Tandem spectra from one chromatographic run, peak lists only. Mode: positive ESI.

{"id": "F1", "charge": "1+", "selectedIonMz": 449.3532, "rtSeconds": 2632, "data": [[85.0736, 216], [86.1054, 84], [99.0758, 177], [141.0576, 655], [142.0708, 528], [143.0717, 124], [149.0260, 56], [289.1519, 323], [290.1255, 838], [291.1147, 1000], [307.2342, 59], [308.1544, 175], [309.1832, 236], [431.4455, 97], [449.3513, 46]]}

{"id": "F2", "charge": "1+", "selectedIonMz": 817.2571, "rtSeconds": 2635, "data": [[90.9435, 81], [184.0732, 1000], [185.0769, 50], [195.0023, 51], [198.9741, 751], [216.9847, 55], [243.9965, 106], [339.2889, 43], [415.2236, 69], [439.2218, 204], [513.2570, 52], [535.2381, 44], [538.2526, 105], [540.2665, 43], [562.2524, 204], [601.5189, 227]]}

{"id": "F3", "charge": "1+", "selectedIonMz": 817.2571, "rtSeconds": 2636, "data": [[184.0021, 56], [198.9177, 48], [562.2982, 61], [601.5457, 1000], [632.6427, 59], [633.5938, 347], [645.4879, 48], [799.6847, 45], [800.5919, 57]]}

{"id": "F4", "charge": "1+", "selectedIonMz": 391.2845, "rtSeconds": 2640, "data": [[113.0769, 373], [148.9333, 969], [166.9612, 186], [261.0186, 217], [279.0691, 1000], [373.3166, 50]]}

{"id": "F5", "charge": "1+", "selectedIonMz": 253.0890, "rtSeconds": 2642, "data": [[59.0653, 357], [123.0849, 43], [151.1325, 100], [165.0976, 50], [169.0408, 73], [193.0749, 154], [195.0139, 544], [197.1848, 94], [207.1573, 142], [210.9771, 939], [217.1405, 139], [235.1812, 1000], [236.0012, 69]]}

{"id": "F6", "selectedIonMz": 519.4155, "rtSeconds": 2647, "data": [[123.0965, 99], [181.1271, 81], [195.0651, 115], [255.1572, 95], [281.1425, 98], [327.2914, 101], [329.2639, 92], [415.1966, 134], [417.3989, 110], [429.2457, 269], [431.4066, 84], [445.3638, 114], [456.2859, 174], [459.4012, 166], [461.2983, 226], [474.2836, 533], [475.2844, 215], [483.5565, 117], [500.5961, 168], [501.4028, 1000], [502.3017, 362], [503.2411, 567]]}

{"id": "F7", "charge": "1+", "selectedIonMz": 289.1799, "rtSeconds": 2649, "data": [[107.0741, 127], [163.1737, 55], [171.0363, 112], [177.1865, 43], [178.0511, 44], [187.0983, 49], [205.1636, 67], [224.9899, 41], [229.1276, 97], [230.1586, 59], [231.2377, 58], [244.1735, 64], [245.2472, 81], [247.0164, 51], [248.0868, 46], [257.2273, 86], [271.2272, 1000], [272.2509, 185]]}

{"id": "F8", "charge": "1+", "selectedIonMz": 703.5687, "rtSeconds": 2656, "data": [[183.9630, 1000], [184.9574, 314], [185.9611, 96], [685.5578, 183]]}

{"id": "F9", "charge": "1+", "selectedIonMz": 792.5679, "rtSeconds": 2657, "data": [[95.0857, 48], [109.1011, 41], [184.0733, 1000], [198.9740, 134], [575.5033, 355], [651.5327, 59]]}

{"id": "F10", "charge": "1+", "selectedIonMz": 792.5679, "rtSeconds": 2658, "data": [[184.0167, 78], [437.2294, 199], [463.2586, 41], [575.5656, 1000], [605.6388, 91], [606.6078, 118], [607.6162, 702], [651.5706, 499], [729.3284, 63], [774.6035, 73], [775.6140, 41], [792.5656, 82]]}

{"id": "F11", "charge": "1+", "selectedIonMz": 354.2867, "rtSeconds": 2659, "data": [[103.0271, 1000], [175.0113, 674], [266.9256, 67], [336.2712, 119], [337.1868, 335]]}

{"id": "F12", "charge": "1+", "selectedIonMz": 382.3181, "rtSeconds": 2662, "data": [[103.0236, 1000], [175.0340, 570], [322.2214, 41], [336.2456, 45], [337.2299, 242], [346.2741, 55], [364.2529, 308], [365.2019, 144]]}

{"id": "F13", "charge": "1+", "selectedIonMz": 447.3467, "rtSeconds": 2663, "data": [[85.1005, 129], [99.0486, 117], [141.0857, 517], [148.9811, 58], [289.0725, 1000], [307.2080, 147]]}

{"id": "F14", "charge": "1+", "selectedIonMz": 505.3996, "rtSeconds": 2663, "data": [[153.1743, 172], [221.1663, 154], [223.2368, 89], [239.1565, 118], [267.2883, 165], [281.0474, 232], [282.0387, 203], [283.1098, 591], [322.7686, 91], [341.9431, 100], [369.2352, 130], [391.9637, 108], [417.1808, 144], [432.3577, 86], [442.3872, 169], [447.4356, 189], [459.4717, 164], [460.3958, 1000], [463.4109, 91], [469.4924, 96], [487.4798, 632], [488.9608, 370]]}

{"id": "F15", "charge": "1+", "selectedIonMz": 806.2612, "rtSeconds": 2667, "data": [[183.9999, 876], [281.0417, 147], [341.2421, 138], [355.1214, 136], [357.0743, 148], [371.0779, 208], [373.1434, 145], [429.1703, 182], [431.1357, 178], [447.0895, 346], [505.1877, 499], [603.6550, 131], [621.5640, 681], [664.5505, 231], [665.6263, 516], [719.6033, 350], [724.6868, 302], [743.1100, 568], [746.7113, 227], [747.5610, 179], [787.6198, 479], [788.5603, 1000]]}

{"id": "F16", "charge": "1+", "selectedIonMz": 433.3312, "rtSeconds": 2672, "data": [[85.1040, 320], [99.0977, 149], [127.1312, 593], [141.0559, 630], [149.0009, 214], [210.9329, 59], [275.0505, 951], [289.0788, 1000], [293.1146, 245], [307.1169, 241], [318.9437, 47], [320.8572, 380], [322.0062, 42], [322.8705, 293], [345.0401, 43], [388.2554, 60], [415.3114, 182], [416.3109, 47]]}

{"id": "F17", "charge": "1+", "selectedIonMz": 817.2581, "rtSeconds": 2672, "data": [[184.0731, 1000], [185.0773, 93], [198.9742, 258]]}

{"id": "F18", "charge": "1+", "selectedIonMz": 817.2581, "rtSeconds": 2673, "data": [[183.9871, 357], [198.9464, 74], [478.3875, 55], [512.3019, 56], [562.2805, 75], [599.6426, 78], [600.4933, 244], [624.6622, 67], [630.6626, 131], [631.5740, 459], [632.6217, 1000], [645.5844, 170], [675.7081, 78], [718.2925, 78], [742.7664, 54], [743.6484, 65], [756.6650, 87], [757.5642, 161], [758.5604, 81], [774.6007, 65], [798.6630, 349], [799.6277, 417]]}

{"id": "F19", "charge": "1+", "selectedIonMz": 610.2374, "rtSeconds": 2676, "data": [[104.1070, 291], [105.1104, 68], [149.0449, 120], [184.0731, 672], [185.0769, 128], [221.0843, 240], [237.0798, 51], [239.0946, 92], [266.9993, 47], [281.0512, 155], [285.0096, 266], [299.0619, 169], [355.0697, 1000], [400.9836, 123], [415.0354, 69], [418.9962, 49], [591.4596, 47]]}

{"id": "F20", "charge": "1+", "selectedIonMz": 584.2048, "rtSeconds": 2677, "data": [[237.0794, 1000], [238.0799, 324], [239.0759, 517], [311.0985, 53], [313.0953, 66]]}

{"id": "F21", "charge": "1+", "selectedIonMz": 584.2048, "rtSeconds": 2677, "data": [[237.0760, 171], [238.0646, 66], [239.0719, 125], [535.1183, 1000]]}

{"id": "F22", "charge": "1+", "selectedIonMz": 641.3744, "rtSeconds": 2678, "data": [[194.9784, 1000], [354.3701, 46], [397.2732, 44], [409.4042, 44], [456.4016, 128], [495.4779, 67], [517.5315, 467], [518.5960, 48], [537.7283, 44], [565.3638, 45], [567.3662, 63], [578.4906, 51], [581.5200, 111], [582.8600, 45], [595.5423, 53], [596.4647, 99], [605.3790, 62], [610.5322, 58], [623.5876, 385], [624.5735, 73]]}

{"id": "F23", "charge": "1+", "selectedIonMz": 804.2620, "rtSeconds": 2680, "data": [[184.0807, 473], [266.9785, 93], [281.0297, 424], [341.0532, 115], [355.1004, 406], [371.1468, 427], [418.4044, 84], [429.0918, 471], [444.2651, 125], [445.1691, 392], [503.1494, 796], [519.0785, 295], [605.7222, 220], [609.6746, 187], [619.6022, 644], [663.5416, 1000], [741.2374, 565], [745.5798, 299], [761.5834, 137], [785.6940, 190], [786.6368, 883], [787.6460, 115]]}

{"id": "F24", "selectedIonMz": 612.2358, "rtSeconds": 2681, "data": [[149.0453, 123], [221.0848, 273], [222.0860, 69], [223.0757, 57], [237.0791, 70], [239.0941, 124], [281.0493, 112], [283.0490, 81], [285.0103, 128], [286.0095, 47], [287.0079, 116], [299.0614, 116], [300.0617, 66], [300.3485, 44], [301.0584, 107], [355.0700, 636], [356.0707, 389], [357.0681, 1000], [402.9829, 80], [417.0350, 104], [420.9903, 63], [491.0528, 52]]}

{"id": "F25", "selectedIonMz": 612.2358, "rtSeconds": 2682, "data": [[221.1635, 59], [223.0801, 40], [237.0766, 47], [281.0567, 119], [283.0358, 54], [297.0638, 45], [355.0369, 812], [356.0226, 356], [357.0070, 1000], [371.0803, 74], [372.2122, 41], [373.1429, 72], [534.1642, 41], [535.1287, 472], [548.6677, 46], [549.5190, 118], [567.5081, 61], [579.1693, 86], [593.5372, 104], [594.5273, 177], [595.2548, 121]]}

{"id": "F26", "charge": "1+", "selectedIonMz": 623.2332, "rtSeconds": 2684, "data": [[217.1485, 254], [235.1852, 142], [236.0841, 155], [291.1346, 203], [313.3863, 261], [371.1951, 433], [372.1185, 957], [445.1746, 163], [446.1300, 133], [529.6078, 127], [535.1869, 161], [559.4667, 147], [560.5110, 161], [563.5028, 277], [565.4358, 307], [567.3900, 808], [577.6799, 561], [578.4968, 370], [579.5275, 133], [604.5658, 315], [605.5372, 1000], [606.2125, 215]]}

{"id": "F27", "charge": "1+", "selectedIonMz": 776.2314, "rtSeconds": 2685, "data": [[183.9800, 598], [280.9982, 92], [297.1202, 67], [340.9409, 60], [355.1116, 187], [371.0754, 236], [387.2614, 582], [388.3024, 57], [390.2436, 1000], [391.2494, 70], [429.0763, 188], [445.2043, 235], [503.1047, 469], [519.0730, 147], [591.6066, 217], [635.5498, 395], [716.4990, 73], [717.4271, 193], [739.8544, 53], [741.0713, 758], [757.6859, 163], [758.6385, 712]]}

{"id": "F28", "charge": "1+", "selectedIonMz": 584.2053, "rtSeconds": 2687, "data": [[237.0792, 688], [238.0798, 403], [239.0758, 1000], [240.0773, 247], [241.0720, 158], [313.0950, 69]]}

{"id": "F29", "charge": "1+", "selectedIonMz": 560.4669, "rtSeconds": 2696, "data": [[253.0954, 44], [255.1700, 51], [261.0351, 40], [307.1509, 48], [329.1016, 55], [388.3203, 50], [429.0085, 104], [455.0055, 126], [461.2727, 1000], [462.1879, 114], [472.3987, 47], [479.3016, 72], [486.4413, 51], [491.4761, 43], [497.3315, 63], [500.4634, 137], [502.3259, 60], [514.1478, 48], [515.3469, 410], [539.8520, 42], [542.4517, 442], [543.3964, 297]]}

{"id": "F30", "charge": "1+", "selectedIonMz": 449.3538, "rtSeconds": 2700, "data": [[99.0610, 175], [141.0413, 602], [142.0797, 494], [143.0594, 146], [148.9790, 113], [149.9599, 64], [150.9948, 44], [289.1685, 386], [290.1844, 1000], [291.1158, 969], [307.2199, 43], [308.1312, 141], [309.1563, 223], [393.1345, 47], [404.2066, 72], [431.4104, 122], [433.1708, 45]]}

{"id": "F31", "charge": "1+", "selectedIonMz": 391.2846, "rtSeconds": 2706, "data": [[71.0968, 115], [113.0490, 321], [148.9428, 970], [166.9501, 219], [261.0610, 189], [279.0688, 1000], [373.3188, 79]]}

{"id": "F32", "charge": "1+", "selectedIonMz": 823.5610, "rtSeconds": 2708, "data": [[104.1072, 120], [120.9663, 209], [124.0370, 75], [125.0002, 59], [184.0733, 1000], [185.0766, 133], [222.0138, 375], [223.0176, 43], [305.9808, 333], [646.4665, 41]]}

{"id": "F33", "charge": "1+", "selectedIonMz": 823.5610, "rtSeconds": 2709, "data": [[184.0575, 418], [221.8973, 448], [305.9628, 404], [341.3367, 114], [385.2975, 150], [602.6605, 135], [624.6481, 152], [628.7090, 151], [638.5250, 425], [651.3706, 101], [705.6257, 187], [722.5845, 282], [729.5132, 83], [760.7024, 80], [763.5568, 169], [764.6450, 449], [765.5933, 189], [778.3975, 299], [787.7109, 108], [804.7053, 106], [805.5922, 1000], [806.5026, 272]]}

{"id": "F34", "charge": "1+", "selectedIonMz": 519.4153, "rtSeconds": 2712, "data": [[238.2069, 70], [281.0212, 82], [337.3034, 122], [348.3297, 63], [387.2252, 65], [392.6974, 60], [415.0514, 276], [416.0878, 79], [422.0871, 88], [429.1769, 162], [445.3759, 80], [456.2300, 64], [457.2811, 119], [459.5064, 82], [461.3359, 168], [474.3577, 248], [479.8595, 63], [483.3621, 74], [500.5513, 562], [501.4209, 1000], [502.3995, 272], [503.1293, 429]]}

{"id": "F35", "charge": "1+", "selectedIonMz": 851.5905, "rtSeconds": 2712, "data": [[102.0551, 1000], [124.9379, 55], [178.9338, 44], [184.0732, 518], [243.9957, 531], [279.2677, 156], [284.0298, 72], [318.3797, 41], [324.2937, 48], [372.3694, 42], [373.2046, 53], [436.0087, 50], [522.2587, 55], [558.3486, 45], [606.4135, 46], [631.0054, 56], [668.5178, 59], [668.5892, 73], [750.4509, 76], [793.4886, 76], [819.4738, 361], [820.4604, 77]]}

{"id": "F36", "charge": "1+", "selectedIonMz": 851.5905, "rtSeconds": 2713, "data": [[324.2336, 271], [385.2161, 204], [496.3081, 69], [566.2301, 254], [607.4962, 1000], [792.6060, 46], [806.4990, 260]]}

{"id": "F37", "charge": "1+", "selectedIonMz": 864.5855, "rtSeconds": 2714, "data": [[258.0624, 232], [324.3856, 57], [480.3201, 87], [601.6443, 63], [607.5502, 368], [608.3694, 53], [645.3741, 54], [657.8153, 94], [677.6061, 55], [679.6742, 1000], [724.6820, 117], [728.4905, 56], [763.5756, 189], [777.6538, 74], [800.7101, 73], [801.3169, 312], [804.6525, 104], [805.5459, 146], [806.5219, 103], [832.4696, 406], [846.6644, 225], [847.7897, 136]]}

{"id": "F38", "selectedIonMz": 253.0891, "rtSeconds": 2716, "data": [[123.0421, 52], [151.1248, 112], [169.0728, 78], [175.1448, 54], [177.1151, 62], [193.1508, 170], [195.0035, 846], [195.7884, 59], [197.2012, 92], [207.2586, 86], [210.2421, 54], [211.0431, 904], [211.9218, 44], [217.2083, 139], [235.1879, 1000], [236.2075, 92]]}

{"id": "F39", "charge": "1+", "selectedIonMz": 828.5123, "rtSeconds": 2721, "data": [[221.9566, 593], [487.2326, 43], [588.3376, 123], [607.5795, 92], [629.5271, 118], [643.6266, 78], [727.5010, 1000], [728.5120, 69], [769.5844, 51], [810.6543, 267]]}

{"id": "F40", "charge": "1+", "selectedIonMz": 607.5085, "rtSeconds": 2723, "data": [[184.0372, 73], [249.2253, 43], [267.2832, 100], [279.2315, 1000], [291.2692, 57], [293.2010, 50], [309.3369, 80], [413.3325, 73], [419.3668, 45], [477.3578, 55], [515.6124, 43], [533.6503, 64], [547.4032, 55], [549.5729, 40], [551.5122, 85], [562.7105, 48], [571.5367, 47], [589.5178, 419], [590.4656, 565], [598.9350, 43]]}

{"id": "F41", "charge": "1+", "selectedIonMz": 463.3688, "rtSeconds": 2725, "data": [[85.0953, 156], [99.1147, 207], [100.1346, 103], [141.0291, 327], [142.1135, 297], [143.1737, 50], [148.9997, 46], [155.0582, 176], [289.0968, 169], [290.1646, 389], [291.1169, 375], [303.1218, 100], [304.1656, 261], [305.1688, 408], [307.1932, 81], [308.1248, 179], [309.1867, 230], [322.1934, 162], [323.1855, 184], [333.1236, 72], [351.1496, 250], [445.8789, 1000]]}

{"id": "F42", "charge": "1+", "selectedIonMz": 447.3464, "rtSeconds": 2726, "data": [[99.1069, 128], [141.0710, 566], [148.9654, 80], [289.0881, 1000], [307.1625, 234]]}

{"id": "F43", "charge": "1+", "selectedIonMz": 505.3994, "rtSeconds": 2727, "data": [[209.1765, 62], [267.1151, 93], [280.0758, 70], [281.1106, 206], [282.0341, 132], [283.0341, 470], [342.0607, 93], [343.1584, 107], [347.2052, 71], [375.1621, 86], [401.2465, 113], [429.1658, 65], [442.2625, 148], [445.3140, 122], [446.4985, 129], [460.2200, 1000], [463.5096, 60], [471.3781, 63], [487.3689, 970], [488.3805, 253], [489.1206, 190], [496.8697, 72]]}

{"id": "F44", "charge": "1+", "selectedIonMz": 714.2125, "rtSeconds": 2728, "data": [[154.9351, 279], [211.0721, 201], [239.1819, 84], [247.2945, 96], [265.2862, 364], [303.2107, 287], [355.0712, 839], [371.0918, 1000], [375.1997, 442], [393.3311, 477], [394.2998, 97], [401.2831, 178], [419.2431, 143], [429.1857, 82], [449.2758, 175], [457.3521, 133], [475.3221, 119], [577.5459, 827], [578.5619, 333], [669.3323, 78], [695.5731, 103], [696.5051, 109]]}

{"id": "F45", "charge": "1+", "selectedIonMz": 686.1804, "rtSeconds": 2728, "data": [[149.0452, 168], [221.0838, 61], [223.0634, 380], [225.0430, 387], [266.9991, 208], [268.9772, 50], [281.0513, 478], [285.0096, 884], [299.0618, 516], [341.0179, 201], [343.0185, 74], [355.0698, 1000], [359.0285, 334], [360.0290, 68], [361.0279, 98], [429.0879, 44]]}

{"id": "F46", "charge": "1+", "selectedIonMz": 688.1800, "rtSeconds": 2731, "data": [[182.2065, 54], [223.0633, 251], [225.0449, 129], [266.9982, 63], [281.0513, 246], [282.0514, 111], [283.0490, 124], [285.0093, 282], [286.0072, 106], [287.0065, 165], [299.0626, 248], [301.0582, 125], [341.0171, 70], [343.0143, 101], [355.0697, 768], [356.0695, 484], [357.0673, 1000], [359.0314, 93], [361.0243, 115], [362.9293, 54], [651.6404, 59], [669.7575, 55]]}

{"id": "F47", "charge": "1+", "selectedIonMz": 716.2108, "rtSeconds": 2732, "data": [[155.0107, 180], [176.0340, 54], [184.0733, 1000], [211.0367, 63], [269.0465, 46], [320.8958, 42], [370.9789, 42], [448.3600, 51], [616.4199, 49], [643.2497, 47]]}

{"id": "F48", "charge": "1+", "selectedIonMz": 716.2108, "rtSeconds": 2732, "data": [[184.0628, 963], [265.1380, 167], [355.1124, 492], [356.1500, 439], [357.1047, 894], [371.1967, 352], [372.1877, 234], [373.1812, 1000], [447.3574, 170], [575.7068, 161], [579.2236, 201], [609.5229, 136], [639.3101, 136], [642.7313, 104], [653.0267, 136], [653.7521, 182], [657.4883, 281], [659.6743, 153], [671.5706, 131], [697.6177, 116], [698.6089, 594], [699.6864, 464]]}

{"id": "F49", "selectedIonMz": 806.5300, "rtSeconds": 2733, "data": [[184.0111, 247], [195.0073, 84], [445.2231, 43], [505.1891, 51], [515.4449, 73], [533.4963, 211], [589.5417, 164], [607.5601, 1000], [608.4884, 50], [621.6685, 201], [625.6130, 105], [665.4932, 94], [687.5186, 133], [694.5547, 48], [705.5499, 229], [719.5940, 87], [724.7305, 41], [743.1809, 67], [747.6241, 104], [787.7507, 46], [788.5884, 597]]}

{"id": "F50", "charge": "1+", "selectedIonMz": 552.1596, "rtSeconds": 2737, "data": [[237.0110, 1000], [503.0778, 240], [534.9311, 226]]}

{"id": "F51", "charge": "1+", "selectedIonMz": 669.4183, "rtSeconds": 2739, "data": [[311.2422, 81], [416.0575, 89], [431.0433, 364], [432.1408, 691], [474.0446, 104], [484.4726, 83], [503.2686, 165], [504.1957, 842], [522.1882, 147], [544.5286, 80], [545.5927, 114], [563.3038, 332], [564.1613, 1000], [571.6248, 245], [605.7122, 108], [606.6130, 142], [609.5717, 68], [611.5016, 165], [624.4514, 132], [627.5052, 67], [651.4946, 280], [652.5446, 138]]}

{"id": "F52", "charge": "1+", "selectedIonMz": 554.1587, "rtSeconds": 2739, "data": [[237.0791, 1000], [238.0801, 275], [239.0760, 555]]}

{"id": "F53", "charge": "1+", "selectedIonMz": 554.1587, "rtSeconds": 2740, "data": [[237.0277, 1000], [237.9993, 350], [239.0130, 642], [491.4193, 69], [505.1080, 406], [509.4048, 62], [535.4020, 44], [536.8842, 442]]}

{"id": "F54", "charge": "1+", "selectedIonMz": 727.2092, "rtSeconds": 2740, "data": [[146.9818, 1000], [184.0738, 56], [521.4557, 277], [522.4592, 234], [543.4382, 407], [544.4406, 375], [667.4276, 84], [668.4333, 91]]}

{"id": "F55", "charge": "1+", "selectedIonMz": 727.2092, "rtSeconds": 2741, "data": [[543.4520, 161], [544.4145, 119], [629.5404, 94], [667.4591, 1000], [668.4634, 674], [669.3584, 41], [682.5427, 48]]}

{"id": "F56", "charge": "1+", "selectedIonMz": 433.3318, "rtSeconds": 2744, "data": [[99.0316, 143], [127.0402, 563], [141.0501, 581], [148.9375, 172], [275.0556, 1000], [288.3321, 117], [289.1138, 939], [293.1956, 213], [307.1268, 270], [318.8723, 62], [320.8682, 378], [322.8469, 295], [345.0531, 41], [415.3589, 133], [416.3701, 61], [433.3374, 98]]}

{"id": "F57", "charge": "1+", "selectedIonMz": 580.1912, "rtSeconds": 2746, "data": [[123.0558, 177], [237.0509, 231], [240.2364, 239], [265.2022, 137], [266.3307, 348], [267.3022, 298], [322.3925, 173], [323.2160, 234], [348.3708, 133], [488.5201, 140], [503.3399, 203], [505.6855, 138], [517.3956, 360], [520.6179, 175], [522.5524, 142], [524.3487, 134], [535.4496, 997], [543.6321, 143], [550.4496, 142], [561.5518, 362], [562.5141, 1000], [563.5004, 332]]}

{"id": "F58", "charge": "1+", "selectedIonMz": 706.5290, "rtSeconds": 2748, "data": [[183.9815, 1000], [184.9700, 249], [185.9676, 134]]}

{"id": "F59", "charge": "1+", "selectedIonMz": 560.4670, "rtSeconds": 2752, "data": [[137.0476, 45], [385.2903, 53], [430.2835, 40], [461.3371, 1000], [486.4336, 60], [497.3540, 87], [500.4247, 175], [502.2681, 119], [515.4217, 326], [524.7740, 64], [542.3796, 598], [543.3793, 134], [551.6918, 51]]}

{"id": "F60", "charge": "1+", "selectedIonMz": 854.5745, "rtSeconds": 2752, "data": [[102.0552, 49], [120.9662, 209], [124.0368, 73], [184.0733, 652], [207.9984, 67], [222.0137, 1000], [305.9802, 78], [487.2169, 45], [655.5074, 97], [767.4597, 204]]}

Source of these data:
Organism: Mus musculus
Acquired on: LTQ Orbitrap Velos Pro
Time: 1 days
Material: lung
Method: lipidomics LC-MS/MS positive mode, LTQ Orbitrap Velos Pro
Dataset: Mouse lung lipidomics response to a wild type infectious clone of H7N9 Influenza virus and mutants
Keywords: omics, lipidomics, H7N9
